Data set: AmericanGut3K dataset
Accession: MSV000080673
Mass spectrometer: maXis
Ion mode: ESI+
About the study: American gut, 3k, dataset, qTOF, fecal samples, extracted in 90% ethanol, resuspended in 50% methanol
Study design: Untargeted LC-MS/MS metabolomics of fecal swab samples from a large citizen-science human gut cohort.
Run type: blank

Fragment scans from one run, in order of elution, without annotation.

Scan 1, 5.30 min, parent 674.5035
mz                     RelativeIntensity [%]
117.0908               36.7
132.1034               14.1
162.1261               18.1
175.1336               15.8
176.1383               16.4
186.9693               21.5
216.9744               12.4
257.1119               13.0
257.9398               14.7
282.0184               12.4
283.1185               14.7
289.1913               15.8
291.2169               13.6
291.8532               13.0
296.1331               18.1
313.8961               17.5
314.8414               12.4
323.2065               13.6
361.1650               13.0
385.8256               12.4
498.6891               18.6
566.8846               13.0
602.0568               14.1
612.4315               16.4
621.1449               18.1
622.7784               15.3
628.9031               17.5
631.5897               15.8
633.0291               13.6
644.8951               14.1
649.0085               18.6
654.0338               20.9
657.4855               35.6
658.4832               13.0
670.9628               14.1
674.5094               100.0

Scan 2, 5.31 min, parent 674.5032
mz                     RelativeIntensity [%]
117.0887               29.9
133.9686               25.2
148.9972               29.0
175.1309               43.0
176.1357               21.5
230.0204               23.4
231.1620               23.4
244.9888               24.3
321.0085               17.8
322.3230               26.2
330.3408               22.4
349.2621               18.7
363.9831               21.5
406.9623               18.7
431.0366               22.4
435.0357               21.5
436.7794               27.1
452.0548               17.8
487.8643               24.3
490.9102               16.8
514.7675               18.7
525.7245               19.6
530.7970               27.1
551.8244               24.3
575.9481               20.6
577.3857               16.8
577.7296               22.4
606.1681               22.4
606.8370               23.4
608.9570               22.4
611.9066               19.6
624.9868               19.6
629.9850               19.6
648.0137               19.6
657.4738               28.0
674.5101               100.0

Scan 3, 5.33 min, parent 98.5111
mz                     RelativeIntensity [%]
76.9997                8.3
77.9995                17.9
78.9991                7.4
86.0041                8.0
87.0042                100.0
88.0040                9.9
96.0097                39.8

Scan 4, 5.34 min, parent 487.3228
mz                     RelativeIntensity [%]
119.0082               7.0
227.9203               6.6
240.8328               6.6
247.9792               8.3
257.8894               7.0
282.8027               6.6
282.9072               7.3
287.8822               13.0
304.0688               7.6
314.0794               8.0
330.9820               7.0
333.2142               6.6
348.7930               9.3
350.8604               6.6
351.7578               8.0
357.7804               11.3
391.8665               11.3
403.7905               8.3
408.1329               8.3
409.9561               7.6
411.8185               7.0
411.9809               10.6
419.1624               9.0
423.2080               9.3
426.1422               11.6
433.9394               7.3
441.1537               8.6
442.1998               11.3
443.9760               11.0
444.1540               7.6
447.2246               7.3
448.1848               7.0
458.6505               11.0
464.9955               10.0
485.2227               7.3
487.3294               100.0

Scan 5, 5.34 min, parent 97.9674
mz                     RelativeIntensity [%]
77.9991                23.0
87.0033                100.0
96.0114                12.6
97.9676                20.6

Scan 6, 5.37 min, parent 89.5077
mz                     RelativeIntensity [%]
77.9992                29.4
82.9964                11.1
86.0056                4.3
87.0037                100.0

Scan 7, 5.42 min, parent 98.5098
mz                     RelativeIntensity [%]
77.9992                64.6
81.9592                7.1
87.0041                100.0
88.0017                11.9
90.9473                7.1
96.0084                6.8
97.0001                14.1

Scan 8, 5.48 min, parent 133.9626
mz                     RelativeIntensity [%]
84.0434                8.4
85.9705                11.2
92.8908                5.0
92.9033                7.8
107.9388               9.7
109.9131               7.5
110.9110               14.0
121.9600               6.2
122.9679               15.0
123.9634               100.0
127.9482               9.0
133.9611               26.5

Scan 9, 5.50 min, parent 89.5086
mz                     RelativeIntensity [%]
77.9988                35.5
87.0039                100.0
88.0055                4.8

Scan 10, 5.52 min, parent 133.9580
mz                     RelativeIntensity [%]
92.8980                26.7
110.0235               10.7
120.9066               4.9
123.9642               100.0
133.9577               40.3

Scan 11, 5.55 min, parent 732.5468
mz                     RelativeIntensity [%]
111.9703               65.9
113.9261               63.4
115.0755               56.1
115.9642               61.0
133.9699               87.8
152.9915               61.0
199.9432               97.6
201.1657               65.9
230.9993               53.7
233.1774               53.7
244.9406               53.7
291.2177               51.2
293.0046               61.0
398.8953               53.7
403.0422               100.0
421.0173               51.2
425.0128               51.2
457.0289               100.0
504.8652               73.2
550.6531               70.8
570.7375               61.0
571.5554               53.7
580.5153               65.9
620.1810               70.8
622.0298               97.6
642.3503               68.3
643.0327               58.5
664.7766               61.0
683.3179               63.4
689.0192               73.2
689.5543               78.0
690.5234               78.0
697.7601               65.9
718.5969               53.7
722.9932               75.6
732.5540               75.6

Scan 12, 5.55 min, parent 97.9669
mz                     RelativeIntensity [%]
74.9521                5.7
77.0021                8.1
77.9979                6.9
87.0042                100.0
88.0057                10.6
89.9622                6.9
90.9350                6.1
91.1270                5.9
96.0090                35.1
97.9692                31.9

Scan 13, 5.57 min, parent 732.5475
mz                     RelativeIntensity [%]
115.9659               24.0
133.9664               20.7
139.1169               28.1
156.9757               21.5
175.1357               26.4
255.0245               22.3
265.2506               24.0
306.0239               17.4
348.9287               18.2
349.2505               28.1
359.8576               18.2
370.2240               29.8
387.1041               17.4
443.0786               20.7
448.9396               28.1
452.9521               25.6
464.2966               18.2
470.9810               18.2
492.2696               24.8
505.0753               23.1
509.2648               19.0
591.8015               19.0
640.1368               21.5
642.4299               24.0
646.0982               26.4
647.1354               24.0
651.2361               22.3
657.4236               27.3
680.3363               22.3
691.1168               20.7
694.0128               19.8
711.0013               23.1
715.4267               18.2
715.5123               33.1
716.5166               18.2
732.5546               100.0

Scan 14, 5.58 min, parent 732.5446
mz                     RelativeIntensity [%]
101.0595               21.8
117.0913               20.9
131.0016               19.1
175.1246               23.6
176.1357               21.8
223.1342               21.8
233.1714               30.0
243.9349               20.0
291.2157               22.7
344.9300               27.3
349.7246               22.7
393.9738               20.9
397.9508               29.1
421.1203               22.7
427.4169               27.3
433.7878               20.9
441.3224               23.6
534.9941               22.7
550.7206               19.1
564.8889               20.0
565.2579               21.8
586.3143               30.0
600.9147               25.5
617.1691               20.0
634.8784               28.2
642.3423               26.4
651.0440               25.5
652.6924               29.1
678.7569               19.1
680.7895               25.5
685.4537               24.5
690.9586               29.1
694.9865               28.2
704.6105               24.5
719.3375               31.8
732.5373               100.0

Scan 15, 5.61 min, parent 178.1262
mz                     RelativeIntensity [%]
91.0533                7.1
96.0874                7.4
114.9634               4.5
119.0475               41.4
127.9627               11.0
128.9510               6.2
132.9593               7.4
133.0527               5.7
149.0125               6.2
154.9428               7.4
166.9487               5.4
176.1170               7.1
178.1232               100.0

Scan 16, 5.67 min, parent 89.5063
mz                     RelativeIntensity [%]
77.9986                28.0
82.9961                9.3
87.0040                100.0

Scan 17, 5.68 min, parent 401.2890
mz                     RelativeIntensity [%]
115.9597               100.0
116.9577               6.4
133.9675               26.9
150.1462               6.3
227.9207               8.1
229.9221               8.9
245.9375               10.0
247.9313               20.5
254.9279               7.6
269.9385               9.2
291.9233               4.8
307.9752               12.0
311.9523               5.8
315.9796               5.8
316.9842               11.7
331.9544               8.1
332.9449               6.0
334.9388               4.9
335.9939               12.5
336.9873               10.6
337.9923               5.3
345.9597               5.2
346.9946               36.4
356.9957               62.3
357.9985               14.8
366.9991               89.5
367.9991               30.4
377.0035               96.1
378.0048               28.2
379.0056               9.0
385.2213               4.8
387.0044               12.9
393.9655               5.1
395.9770               6.4
399.2703               7.5
401.2872               76.1

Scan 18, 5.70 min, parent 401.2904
mz                     RelativeIntensity [%]
113.9616               4.5
115.9593               77.7
117.9605               12.1
133.9693               26.4
138.9806               4.1
151.9769               5.6
165.9490               4.2
177.9754               5.9
204.9743               9.9
206.9677               5.1
239.2581               4.6
246.9191               5.0
320.8458               4.5
334.9299               6.9
337.9875               8.7
346.9631               4.4
346.9925               16.0
348.0017               4.7
356.9538               5.7
356.9952               32.0
358.0030               12.1
358.9840               5.3
367.0000               82.8
367.9515               5.4
367.9978               27.4
369.0026               5.6
377.0027               100.0
378.0020               25.2
393.9720               4.6
401.2856               64.2

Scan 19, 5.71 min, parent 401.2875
mz                     RelativeIntensity [%]
115.9597               84.7
117.9626               7.9
131.9753               5.6
133.9700               43.6
208.9232               6.0
227.9217               8.4
228.9098               8.3
229.9231               12.5
247.9311               12.2
263.9024               7.6
269.9287               5.7
315.9937               9.8
316.9828               6.5
331.9521               7.6
333.9459               11.3
335.9852               16.3
336.9829               9.9
337.9914               9.5
344.8486               5.7
345.9944               6.0
346.9939               28.0
356.9958               55.9
357.9924               8.4
358.9108               6.9
358.9938               10.3
360.9889               9.8
366.9990               100.0
367.9960               31.4
368.9864               9.4
377.0022               56.8
378.0069               25.4
378.9950               15.4
393.9619               5.7
399.2419               5.7
399.2818               5.8
401.2871               59.1

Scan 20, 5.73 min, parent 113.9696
mz                     RelativeIntensity [%]
90.9476                100.0
100.9439               61.0
102.0117               4.2
104.9583               4.9

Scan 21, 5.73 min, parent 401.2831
mz                     RelativeIntensity [%]
115.9586               100.0
116.9613               11.9
117.9595               10.4
119.9538               10.0
128.9555               8.7
131.9705               7.7
133.9702               34.5
165.9448               11.4
181.1198               6.7
198.9550               10.0
229.9226               14.6
232.9220               7.5
245.9378               8.7
247.9344               11.2
269.9373               11.8
295.9768               20.8
307.9816               8.5
309.9512               7.9
309.9880               7.3
325.9164               7.3
335.9815               6.7
336.9930               12.3
342.9459               7.5
345.9831               9.2
346.9975               24.9
347.9885               14.8
356.9963               57.6
358.9890               11.0
366.9977               77.8
369.0054               9.1
377.0029               78.0
377.9987               20.4
379.0034               11.2
395.9591               6.7
397.9504               14.1
401.2886               63.8

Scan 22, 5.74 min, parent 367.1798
mz                     RelativeIntensity [%]
164.9462               8.3
178.9643               63.2
180.9797               69.2
182.9641               13.7
186.9564               9.7
194.9596               11.4
196.9750               76.9
197.9763               32.8
198.2326               9.7
198.9949               11.1
200.9750               41.3
211.9236               8.0
212.9639               20.2
213.9692               10.0
214.9853               94.6
216.9680               12.0
218.0013               11.4
230.9766               29.6
232.9909               29.6
234.9898               8.0
255.0782               8.3
265.0694               10.5
267.0644               8.5
283.0823               11.4
285.0604               32.5
293.2143               9.1
299.0693               8.3
303.0657               21.7
311.0076               8.5
317.0855               10.3
319.0812               10.5
325.1425               13.1
343.8254               9.1
348.1402               8.5
349.2758               9.1
367.1761               100.0

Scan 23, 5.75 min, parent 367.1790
mz                     RelativeIntensity [%]
103.1306               7.9
115.9628               8.2
131.9303               7.4
156.9939               9.1
179.9635               8.2
180.9827               30.6
181.9441               8.2
181.9806               7.9
182.9598               15.3
182.9793               7.9
194.9495               10.5
197.9793               33.4
198.9532               15.3
198.9978               10.2
200.9726               19.8
212.9723               10.2
213.9763               11.6
214.9866               65.1
215.9874               19.8
216.9626               16.1
230.9827               28.1
231.9700               9.4
232.9946               14.5
248.9982               15.3
262.9999               7.4
283.0772               20.1
285.0595               18.7
303.0745               20.1
305.0667               9.6
317.8660               8.2
328.0015               11.3
344.3737               9.6
351.3346               7.4
364.2306               7.4
365.2758               10.2
367.1793               100.0

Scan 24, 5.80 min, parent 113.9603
mz                     RelativeIntensity [%]
82.9305                1.4
90.9485                29.5
91.0006                1.4
100.9423               20.3
108.9585               8.1
113.9635               100.0

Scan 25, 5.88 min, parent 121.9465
mz                     RelativeIntensity [%]
90.9481                24.6
97.9532                7.9
97.9997                5.4
99.9467                49.9
100.9448               15.1
108.9568               6.4
109.9423               7.0
111.9690               13.5
113.9626               100.0
117.9621               4.0

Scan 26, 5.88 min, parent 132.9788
mz                     RelativeIntensity [%]
86.0984                11.2
88.0135                6.1
88.0334                5.7
90.9045                23.7
91.9013                6.1
110.9090               4.7
113.9604               5.5
116.9696               4.5
118.9125               7.7
120.9062               4.7
121.0193               6.7
121.9661               100.0
122.0148               8.9
122.9649               6.5
123.9634               35.1
126.9622               4.7
130.9556               4.1
131.0836               5.5

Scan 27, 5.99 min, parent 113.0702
mz                     RelativeIntensity [%]
79.9991                8.8
90.0004                8.2
90.9473                100.0
98.0075                15.4
98.9472                9.3
100.9436               52.5
107.0134               9.8
108.9559               6.1
113.0715               11.9

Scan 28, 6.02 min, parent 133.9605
mz                     RelativeIntensity [%]
92.9003                23.8
100.9474               5.9
115.9640               11.3
121.9681               9.1
123.9641               100.0
124.9679               5.9
128.9221               4.8
133.9605               88.4

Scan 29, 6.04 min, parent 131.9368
mz                     RelativeIntensity [%]
90.9025                17.0
108.9135               10.6
118.9097               7.8
121.9661               100.0
123.9602               4.5

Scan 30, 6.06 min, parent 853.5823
mz                     RelativeIntensity [%]
115.9642               3.8
129.1007               2.7
155.9990               2.1
176.1455               2.0
187.0913               1.7
210.9543               2.0
233.1881               1.7
258.9493               2.1
276.0297               2.4
295.9944               2.2
332.1768               1.8
364.8197               2.1
413.9646               1.8
457.0591               1.7
504.2760               1.9
541.5204               2.2
541.5989               3.5
570.0345               2.3
621.0831               2.2
622.0290               4.0
634.1794               1.8
701.9989               2.4
720.1860               1.8
733.3304               2.4
743.9793               1.8
763.7974               1.8
764.0190               2.4
790.0400               1.9
803.6060               1.8
809.7718               1.8
820.3537               1.8
827.9671               1.7
833.5783               2.1
849.6355               1.8
851.4386               1.8
853.5896               100.0

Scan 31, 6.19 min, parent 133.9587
mz                     RelativeIntensity [%]
90.9016                4.7
92.9024                18.6
100.9447               5.1
111.9372               5.5
114.9714               7.4
119.9456               5.9
123.9638               100.0
133.9583               26.6

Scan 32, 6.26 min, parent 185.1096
mz                     RelativeIntensity [%]
81.0698                46.4
98.9682                48.2
114.9638               28.6
117.9366               94.7
119.9720               33.9
124.9647               57.1
126.8969               33.9
126.9572               78.6
128.9384               73.2
135.9336               53.6
142.9619               42.9
143.9574               41.1
145.9361               66.0
153.9522               44.6
156.9744               55.4
159.9675               33.9
160.9699               100.0
161.9686               64.3
163.9578               57.1
168.9130               62.5

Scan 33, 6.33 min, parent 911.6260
mz                     RelativeIntensity [%]
87.0433                3.9
148.9729               2.4
157.9936               2.5
201.8357               2.1
206.9376               3.3
227.0455               2.2
249.9130               2.2
321.1747               3.1
331.2052               2.1
358.1626               2.0
364.4178               2.5
375.0415               2.3
387.2414               2.0
400.2070               2.8
440.4948               2.8
475.8263               2.2
513.8890               2.8
518.0756               2.1
523.6740               2.3
528.2867               3.0
548.9763               1.9
704.4143               3.4
715.0066               2.0
778.8716               2.1
786.4323               3.1
787.8895               2.1
825.3836               3.5
840.5820               2.5
860.3803               2.4
864.8356               2.6
870.8455               2.1
871.0818               3.3
907.6803               17.6
907.9335               2.6
908.7016               3.2
911.6333               100.0

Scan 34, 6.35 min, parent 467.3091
mz                     RelativeIntensity [%]
115.9608               6.8
137.1297               7.4
163.0980               4.5
172.8617               6.8
175.1400               9.4
179.9612               6.8
187.0069               7.1
194.9353               8.5
205.0175               5.7
208.9621               5.4
220.9722               8.8
231.1582               6.8
236.9788               5.9
253.1338               7.9
262.8367               5.9
263.9763               5.9
279.0256               11.0
322.2462               5.7
331.1299               4.8
338.9488               5.1
343.1535               7.1
362.7866               6.8
376.1409               6.2
382.8651               5.1
386.2391               5.9
395.3096               5.4
403.2179               5.7
407.2623               9.4
410.2967               5.7
449.8162               4.5
452.3434               6.5
464.3029               7.9
465.3807               5.9
467.3093               100.0

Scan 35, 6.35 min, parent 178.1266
mz                     RelativeIntensity [%]
81.0722                5.2
95.0601                5.4
114.9720               5.4
119.0491               17.8
131.9588               5.8
137.9188               5.6
160.9866               5.8
161.0660               6.0
161.1230               10.4
173.9524               5.6
178.1237               100.0

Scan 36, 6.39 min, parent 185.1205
mz                     RelativeIntensity [%]
84.0809                22.3
97.9654                23.4
98.9651                40.4
117.9777               33.0
128.9285               27.7
136.9523               27.7
142.9650               34.0
143.9569               100.0
143.9963               40.4
149.0632               28.7
155.9557               31.9
157.9857               24.5
159.9723               42.6
160.9693               19.1
161.9622               18.1
163.9282               30.9
173.0052               33.0
173.0589               52.1
179.9811               36.2
181.9485               22.3

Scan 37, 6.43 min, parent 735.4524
mz                     RelativeIntensity [%]
111.0799               11.5
129.9861               6.1
155.1073               8.8
245.0988               6.1
277.8741               7.5
317.8580               6.1
333.2114               7.1
444.6849               10.8
454.1977               8.8
455.1706               9.2
461.3032               6.1
466.9443               5.8
550.9448               8.8
551.1602               6.1
552.1248               5.8
555.2611               11.2
575.2606               9.2
585.3878               6.4
619.0414               5.8
635.9930               5.8
645.7924               6.4
656.0800               10.2
686.6221               8.5
689.4404               21.0
691.8188               7.1
697.1458               8.8
699.5883               5.4
709.3806               6.8
726.8318               8.1
732.9688               6.1
733.3839               6.4
733.5225               7.5
735.4502               100.0

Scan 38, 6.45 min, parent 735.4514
mz                     RelativeIntensity [%]
87.0455                6.4
91.0547                4.2
103.0345               3.8
115.0383               3.8
125.0915               3.8
151.9798               3.8
204.1313               6.0
226.1193               4.3
267.0174               5.3
275.0065               4.2
286.9601               4.5
305.9453               5.7
337.0239               4.7
347.0333               6.6
357.7506               5.1
364.9952               4.5
373.8195               7.9
403.3562               5.7
431.3067               6.0
442.2825               6.6
467.3436               5.1
499.1457               4.7
507.2555               4.0
576.3318               5.1
631.4186               6.8
643.4306               7.8
644.1510               4.0
655.9877               4.2
665.9995               6.2
689.4481               7.9
690.4268               4.5
692.9772               4.3
698.0659               4.7
715.9074               4.3
717.2859               4.3
735.4525               100.0

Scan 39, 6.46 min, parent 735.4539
mz                     RelativeIntensity [%]
108.9417               3.8
178.0382               4.6
241.1020               4.4
243.0374               7.3
293.1714               5.6
323.0504               7.9
368.9768               9.4
384.0180               4.2
403.1289               4.0
404.8251               5.2
406.3782               4.2
458.2279               4.2
500.9021               4.6
508.2340               4.0
540.1871               4.6
542.6990               9.4
554.6968               5.2
570.0048               4.0
577.1310               4.2
577.3420               4.2
608.9465               6.7
615.1000               3.8
632.4021               5.2
647.3799               5.6
649.7404               4.2
655.0656               9.4
667.7083               4.2
675.0323               5.6
675.9661               6.9
689.4365               9.0
689.6879               4.8
691.4459               4.4
693.3237               4.4
699.6054               4.6
732.5005               8.2
735.4462               100.0

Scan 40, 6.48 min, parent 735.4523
mz                     RelativeIntensity [%]
87.0416                8.0
90.9466                6.5
93.0695                12.3
146.9790               7.7
149.9451               8.0
168.8936               9.2
241.1008               8.9
289.1812               7.1
301.1432               6.2
343.1798               7.7
358.0408               6.5
405.2631               7.7
427.0272               6.2
439.0683               8.6
449.0705               7.4
451.0130               7.7
451.2198               8.0
455.0376               6.5
519.8085               9.8
527.6657               6.8
573.3566               6.2
589.3002               8.9
603.0606               7.7
620.6491               8.9
634.4064               6.8
641.9668               6.8
652.5182               8.6
657.6529               8.6
689.4376               10.2
690.4725               13.5
696.6304               12.6
706.4746               10.2
729.8875               9.2
732.3227               6.2
733.4519               6.8
735.4501               100.0
